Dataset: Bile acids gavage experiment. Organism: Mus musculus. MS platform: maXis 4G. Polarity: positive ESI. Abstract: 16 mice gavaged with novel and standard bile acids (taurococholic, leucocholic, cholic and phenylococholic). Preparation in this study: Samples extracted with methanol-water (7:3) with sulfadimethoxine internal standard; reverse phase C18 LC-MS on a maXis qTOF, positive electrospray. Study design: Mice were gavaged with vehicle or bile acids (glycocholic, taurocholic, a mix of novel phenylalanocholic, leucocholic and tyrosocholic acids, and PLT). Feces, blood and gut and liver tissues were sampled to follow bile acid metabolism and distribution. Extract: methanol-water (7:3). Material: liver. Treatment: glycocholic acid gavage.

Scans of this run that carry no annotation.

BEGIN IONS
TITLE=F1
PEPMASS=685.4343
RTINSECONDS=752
685.4373 100
616.4974 5
615.5123 9
599.5333 6
384.2135 5
315.1847 5
301.2093 7
295.1605 7
264.2130 7
237.1155 5
189.0320 5
177.0872 9
159.0418 7
123.0415 8
END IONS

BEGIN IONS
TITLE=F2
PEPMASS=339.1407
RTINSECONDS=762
337.1979 6
337.1632 8
281.1335 12
279.1624 12
279.1208 11
223.1334 4
219.0975 8
177.0890 8
165.0604 6
135.0043 100
134.0178 5
125.0218 7
121.0648 12
97.0675 6
END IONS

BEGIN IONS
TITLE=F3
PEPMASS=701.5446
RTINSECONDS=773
701.5536 73
683.5385 5
381.1888 5
369.1849 5
335.2141 7
334.2050 19
333.2023 100
333.1114 5
317.2128 6
316.1984 6
315.1957 27
256.1193 5
226.9550 14
195.1063 7
END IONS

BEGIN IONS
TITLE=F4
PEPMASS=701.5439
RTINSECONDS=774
701.5538 71
683.5357 6
334.2010 31
333.2041 100
317.2035 8
316.2010 11
315.1919 39
226.9471 8
225.0701 6
211.0927 11
195.0969 5
180.0795 6
148.9970 6
121.1031 5
END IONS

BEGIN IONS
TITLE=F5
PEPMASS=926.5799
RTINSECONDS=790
926.5905 12
924.5560 11
842.5138 16
828.5406 11
625.5233 11
624.5005 33
623.5016 100
326.0178 9
304.0686 16
286.0605 14
268.0612 11
220.0384 14
188.0871 9
115.1120 9
END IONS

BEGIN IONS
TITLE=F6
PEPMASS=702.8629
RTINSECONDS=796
430.9144 9
362.9265 18
294.9363 6
228.9570 2
227.9544 6
226.9507 100
200.9547 3
185.0774 3
184.0753 20
158.9642 15
146.9833 2
90.9770 3
END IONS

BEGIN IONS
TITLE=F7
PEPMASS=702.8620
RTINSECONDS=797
430.9089 6
362.9236 11
362.8603 2
294.9353 5
227.9532 3
226.9500 100
200.9533 8
184.0723 15
158.9633 19
90.9781 3
END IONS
